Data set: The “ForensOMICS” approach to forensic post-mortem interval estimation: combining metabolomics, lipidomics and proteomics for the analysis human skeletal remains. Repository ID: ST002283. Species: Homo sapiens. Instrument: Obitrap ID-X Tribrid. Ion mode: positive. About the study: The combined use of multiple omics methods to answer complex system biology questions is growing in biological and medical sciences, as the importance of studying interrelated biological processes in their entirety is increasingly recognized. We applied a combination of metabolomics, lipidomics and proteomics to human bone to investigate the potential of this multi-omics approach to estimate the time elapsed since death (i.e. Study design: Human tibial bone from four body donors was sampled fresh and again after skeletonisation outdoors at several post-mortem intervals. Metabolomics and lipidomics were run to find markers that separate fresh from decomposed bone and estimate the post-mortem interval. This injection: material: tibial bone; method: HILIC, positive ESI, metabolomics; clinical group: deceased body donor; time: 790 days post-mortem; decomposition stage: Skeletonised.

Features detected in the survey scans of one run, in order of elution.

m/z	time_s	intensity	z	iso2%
445.789	372	6.9e4	-	-
602.942	372	6.2e4	-	-
892.539	372	6.1e4	-	-
290.116	372	5.9e4	-	-
467.802	372	5.8e4	-	-
909.620	372	5.7e4	-	-
510.434	372	5.3e4	-	-
924.639	372	5.2e4	-	-
428.213	372	5.1e4	-	-
779.046	372	5.1e4	-	-
600.466	372	5.1e4	-	-
666.467	372	5.0e4	-	-
655.746	372	4.7e4	-	-
669.754	372	4.6e4	-	-
301.186	372	4.4e4	-	-
305.302	372	4.4e4	-	-
423.776	372	4.4e4	-	-
254.113	374	1.6e5	-	-
271.139	374	1.6e5	-	-
511.326	374	1.4e5	-	-
293.121	374	1.3e5	-	-
858.599	374	1.2e5	-	-
187.155	374	1.2e5	-	-
445.287	374	1.1e5	-	-
196.069	374	1.0e5	-	-
636.444	374	1.0e5	-	-
330.165	374	7.0e4	-	-
646.969	374	6.6e4	-	-
930.075	374	6.4e4	-	-
188.139	374	6.2e4	-	-
910.123	374	6.1e4	-	-
143.081	374	5.7e4	-	-
130.162	374	5.5e4	-	-
261.130	374	5.1e4	-	-
556.355	374	4.9e4	-	-
258.144	376	1.6e5	-	-
155.053	377	9.8e4	-	-
486.201	378	5.4e4	-	-
165.102	379	6.4e4	-	-
243.144	380	1.4e5	-	-
910.121	380	4.7e4	-	-
242.113	380	4.6e4	-	-
779.047	380	4.5e4	-	-
173.460	381	1.3e5	-	-
660.984	382	1.1e5	-	-
773.615	382	8.6e4	-	-
549.265	382	2.8e5	1	-
599.378	382	2.6e5	2	-
753.469	383	3.2e5	-	-
775.482	383	3.2e5	2	-
508.324	383	3.2e5	3	-
731.456	383	3.2e5	2	-
538.009	383	3.2e5	-	-
523.334	383	3.0e5	-	-
652.409	383	3.0e5	-	-
552.350	383	2.8e5	3	-
582.035	383	2.8e5	-	-
493.649	383	2.6e5	3	-
665.919	383	2.6e5	-	-
567.025	383	2.5e5	-	-
797.495	383	2.2e5	2	-
819.508	383	2.2e5	2	-
611.386	383	2.1e5	-	-
858.098	383	2.0e5	-	-
841.521	383	2.0e5	-	-
412.218	383	1.9e5	-	-
607.092	383	1.9e5	-	-
821.568	383	1.9e5	-	-
577.866	383	1.7e5	2	-
538.343	383	1.4e5	-	-
533.339	383	1.4e5	2	-
464.298	383	1.3e5	-	-
477.309	383	1.3e5	-	-
582.369	383	1.3e5	3	-
489.313	383	1.2e5	-	-
568.398	383	1.2e5	3	-
721.504	383	1.2e5	-	-
886.049	383	1.0e5	-	-
611.720	383	9.9e4	-	-
401.261	383	8.9e4	2	-
637.112	383	8.9e4	-	-
129.102	383	8.9e4	-	-
784.487	383	8.5e4	-	-
607.762	383	8.5e4	-	-
626.395	383	8.4e4	-	-
572.931	383	8.3e4	-	-
155.081	383	8.2e4	-	-
434.200	383	7.9e4	-	-
641.070	383	7.7e4	-	-
479.642	383	7.2e4	-	-
815.075	383	7.2e4	-	-
929.573	383	6.8e4	-	-
951.586	383	6.1e4	-	-
684.428	383	5.9e4	-	-
946.149	383	5.9e4	-	-
695.509	383	5.6e4	-	-
908.559	383	5.6e4	-	-
509.327	383	5.5e4	-	-
569.303	383	5.5e4	-	-
754.974	383	5.3e4	-	-
423.776	383	5.3e4	-	-
741.464	383	5.3e4	-	-
510.435	383	5.3e4	-	-
685.563	383	5.2e4	-	-
760.461	383	4.9e4	-	-
655.747	383	4.9e4	-	-
481.261	383	4.7e4	-	-
716.435	383	4.4e4	-	-
173.460	384	3.1e5	-	-
612.424	384	6.9e4	-	-
187.126	384	4.9e4	-	-
392.748	384	4.7e4	-	-
130.097	384	2.0e5	-	-
226.165	384	5.9e4	-	-
753.971	385	1.9e5	-	-
523.668	385	1.3e5	-	-
640.737	385	1.2e5	-	-
160.107	385	1.0e5	-	-
349.182	385	7.7e4	-	-
464.633	385	7.5e4	-	-
569.067	385	4.8e4	-	-
144.982	385	2.9e5	-	-
555.853	385	9.7e4	-	-
156.101	385	9.0e4	-	-
735.020	385	6.6e4	-	-
824.534	385	5.4e4	-	-
355.160	385	4.9e4	-	-
712.328	386	8.7e4	-	-
511.828	386	7.2e4	-	-
199.118	387	9.7e4	-	-
508.993	388	1.0e5	-	-
311.134	388	8.7e4	-	-
260.134	388	6.0e4	-	-
713.331	388	4.7e4	-	-
612.054	388	4.4e4	-	-
173.460	388	1.2e5	-	-
350.143	388	8.7e4	-	-
354.176	388	7.2e4	-	-
254.113	388	4.6e4	-	-
328.160	389	1.5e5	-	-
479.308	389	1.2e5	-	-
254.160	389	6.6e4	-	-
143.081	389	6.0e4	-	-
420.187	389	5.1e4	-	-
611.051	389	1.6e5	-	-
187.118	389	8.0e4	-	-
134.071	391	7.4e4	-	-
908.062	391	6.1e4	-	-
474.290	391	5.1e4	-	-
515.210	392	1.4e5	-	-
596.711	392	2.0e5	-	-
597.045	392	1.0e5	-	-
732.961	392	4.8e4	-	-
684.763	392	4.7e4	-	-
538.678	392	4.5e4	-	-
152.093	394	5.0e4	-	-
581.701	394	2.0e5	-	-
625.727	394	1.5e5	1	-
567.694	394	1.1e5	-	-
640.402	394	1.0e5	-	-
655.078	394	7.0e4	-	-
669.753	394	6.8e4	3	-
454.229	394	5.0e4	-	-
509.327	394	4.6e4	-	-
567.360	395	2.3e5	-	-
842.023	395	1.1e5	2	-
423.274	395	1.0e5	-	-
666.420	395	8.8e4	2	-
274.273	395	5.4e4	-	-
440.213	395	4.8e4	-	-
537.675	395	2.9e5	-	-
596.376	395	2.1e5	-	-
907.561	395	5.8e4	-	-
258.180	395	5.2e4	-	-
298.139	395	4.9e4	-	-
342.176	395	4.5e4	-	-
863.534	396	1.1e5	2	-
386.203	396	9.0e4	-	-
820.510	396	8.4e4	-	-
553.353	396	6.1e4	-	-
328.197	396	5.5e4	-	-
886.550	396	4.7e4	-	-
146.120	396	1.2e5	-	-
156.076	396	1.2e5	-	-
341.181	398	5.3e4	-	-
372.187	398	4.4e4	-	-
189.123	399	1.6e5	-	-
134.117	399	9.1e4	-	-
239.082	399	7.8e4	-	-
655.413	399	7.8e4	-	-
128.081	399	7.2e4	-	-
200.074	399	4.9e4	-	-
472.312	399	4.7e4	-	-
114.055	399	8.0e4	-	-
142.049	399	7.8e4	-	-
171.076	400	1.1e5	-	-
261.155	400	2.0e5	-	-
198.087	400	9.5e4	-	-
254.053	401	7.3e4	-	-
568.028	401	6.1e4	-	-
600.381	401	6.0e4	-	-
392.748	401	5.0e4	-	-
173.463	402	1.0e5	-	-
184.133	403	2.5e5	-	-
828.514	403	4.7e4	-	-
428.213	403	2.0e5	-	-
127.097	403	1.7e5	-	-
302.181	403	1.0e5	-	-
757.418	403	8.3e4	-	-
343.160	403	7.6e4	-	-
445.789	403	6.5e4	-	-
653.412	403	6.1e4	-	-
102.127	403	5.9e4	-	-
864.535	403	5.9e4	-	-
268.128	403	5.7e4	-	-
284.170	403	5.2e4	-	-
524.707	403	5.0e4	-	-
387.187	403	4.6e4	-	-
673.494	404	4.8e4	2	-
539.717	404	4.4e4	-	-
245.160	405	8.6e4	-	-
118.097	406	1.3e5	-	-
398.203	406	9.9e4	-	-
571.247	406	1.6e5	1	-
102.091	406	9.7e4	-	-
420.185	406	9.3e4	-	-
179.117	406	6.8e4	-	-
443.260	406	5.5e4	-	-
144.101	407	1.6e5	-	-
734.310	407	7.0e4	-	-
114.066	407	3.2e5	-	-
160.107	407	2.8e5	-	-
201.159	408	5.8e4	-	-
588.276	408	4.7e4	-	-
173.459	409	2.7e5	-	-
537.192	409	1.9e5	-	-
538.286	409	1.8e5	1	-
151.086	409	1.5e5	-	-
272.123	409	9.5e4	-	-
513.269	409	9.1e4	-	-
349.183	409	8.5e4	-	-
481.218	409	7.7e4	-	-
475.217	409	7.0e4	-	-
437.235	409	6.8e4	-	-
833.636	409	6.1e4	-	-
540.445	409	5.2e4	-	-
228.097	409	5.2e4	-	-
684.763	409	5.0e4	-	-
393.209	409	4.8e4	-	-
950.722	409	4.5e4	-	-
760.461	409	4.5e4	-	-
546.139	410	4.6e4	-	-
269.112	410	5.5e4	-	-
379.248	411	5.4e4	-	-
887.606	411	4.4e4	-	-
154.108	412	2.6e5	-	-
214.154	412	2.1e5	-	-
412.218	412	7.9e4	-	-
717.521	412	4.9e4	-	-
183.149	412	1.4e5	-	-
258.192	412	5.6e4	-	-
613.329	413	5.0e4	-	-
313.150	414	5.3e4	-	-
127.072	414	4.6e4	-	-
469.239	414	4.7e4	-	-
132.101	415	1.1e5	-	-
157.108	415	1.3e5	-	-
470.296	417	6.1e4	-	-
363.165	417	4.4e4	-	-
410.787	417	1.9e5	-	-
427.813	417	1.7e5	-	-
451.789	417	1.0e5	-	-
428.797	417	8.5e4	-	-
412.783	417	8.0e4	-	-
651.482	417	6.3e4	-	-
382.172	417	5.7e4	-	-
451.814	417	5.5e4	-	-
226.118	417	5.5e4	-	-
203.102	418	2.8e5	-	-
696.436	418	1.7e5	-	-
372.259	418	1.5e5	-	-
399.198	418	1.5e5	-	-
740.462	418	1.2e5	-	-
444.256	418	1.2e5	-	-
286.175	418	1.1e5	-	-
660.985	418	1.1e5	-	-
705.010	418	9.8e4	-	-
708.510	418	9.7e4	-	-
327.165	418	8.0e4	-	-
504.337	418	7.8e4	-	-
178.122	418	7.8e4	-	-
483.255	418	7.7e4	-	-
140.959	418	7.7e4	-	-
258.928	418	7.2e4	-	-
456.208	418	7.1e4	-	-
213.101	418	7.0e4	-	-
800.559	418	7.0e4	-	-
739.534	418	7.0e4	2	-
439.229	418	6.2e4	-	-
665.795	418	5.9e4	-	-
698.381	418	5.8e4	-	-
392.748	418	5.2e4	-	-
718.023	418	5.2e4	-	-
466.409	418	5.0e4	-	-
474.290	418	4.9e4	-	-
548.363	418	4.9e4	-	-
227.175	418	4.7e4	-	-
946.150	418	4.5e4	-	-
173.460	420	2.0e5	-	-
416.285	420	1.2e5	-	-
525.265	420	1.2e5	-	-
644.407	420	8.2e4	-	-
160.107	420	8.2e4	-	-
697.439	420	7.4e4	-	-
373.219	420	7.3e4	-	-
499.250	420	7.3e4	-	-
454.229	420	6.1e4	-	-
593.087	420	6.1e4	-	-
666.920	420	6.0e4	-	-
842.524	420	5.5e4	-	-
495.255	420	5.3e4	-	-
695.508	420	5.2e4	2	-
556.440	420	4.8e4	-	-
908.062	420	4.8e4	-	-
651.984	420	4.8e4	-	-
423.776	420	4.6e4	-	-
690.994	420	4.4e4	-	-
178.143	421	3.0e5	1	-
710.446	421	8.5e4	-	-
554.058	421	7.0e4	-	-
880.613	421	5.2e4	-	-
176.128	421	4.9e4	-	-
668.982	421	4.9e4	-	-
144.076	423	1.3e5	-	-
331.168	423	9.9e4	-	-
352.147	423	6.8e4	-	-
487.810	424	5.1e4	-	-
489.805	425	2.9e5	-	-
512.821	425	2.6e5	1	-
469.799	425	2.0e5	-	-
687.638	425	1.1e5	-	-
587.737	425	1.1e5	-	-
488.821	425	9.9e4	-	-
301.887	425	8.3e4	-	-
568.715	425	8.0e4	-	-
468.815	425	6.8e4	-	-
493.817	425	6.1e4	-	-
510.825	425	5.4e4	-	-
585.359	425	5.1e4	-	-
161.969	425	4.9e4	-	-
429.809	425	4.6e4	-	-
588.721	425	4.4e4	-	-
139.987	425	1.6e5	-	-
312.154	425	1.2e5	-	-
140.995	425	1.2e5	-	-
143.958	425	1.2e5	-	-
186.980	425	1.0e5	-	-
147.112	425	9.9e4	-	-
336.191	425	8.3e4	-	-
454.786	425	7.4e4	-	-
275.170	425	7.4e4	-	-
440.213	425	6.9e4	-	-
572.931	425	6.1e4	-	-
106.049	425	6.1e4	-	-
375.223	425	6.1e4	-	-
902.626	425	6.1e4	-	-
171.123	425	4.8e4	-	-
965.714	425	4.7e4	-	-
402.198	425	4.5e4	-	-
519.776	426	4.6e4	-	-
173.462	427	1.1e5	-	-
138.054	427	9.1e4	-	-
226.154	428	1.1e5	-	-
127.086	428	1.0e5	-	-
329.228	428	8.4e4	-	-
258.144	428	5.9e4	-	-
287.134	428	5.1e4	-	-
217.154	428	1.5e5	-	-
626.396	428	6.2e4	-	-
907.562	428	5.7e4	-	-
607.456	428	4.7e4	-	-
828.514	428	4.6e4	-	-
563.430	428	4.6e4	-	-
437.235	428	4.5e4	-	-
729.590	428	4.4e4	-	-
665.795	428	4.4e4	-	-
328.232	430	1.4e5	-	-
369.176	430	1.1e5	-	-
460.311	430	9.6e4	-	-
284.206	430	9.4e4	-	-
659.313	430	8.8e4	-	-
152.118	430	8.2e4	-	-
156.113	430	6.7e4	-	-
383.192	430	6.5e4	-	-
815.075	430	5.9e4	-	-
842.523	430	5.6e4	-	-
629.469	430	5.5e4	2	-
655.339	430	5.5e4	-	-
740.036	430	5.4e4	-	-
651.120	430	5.2e4	3	-
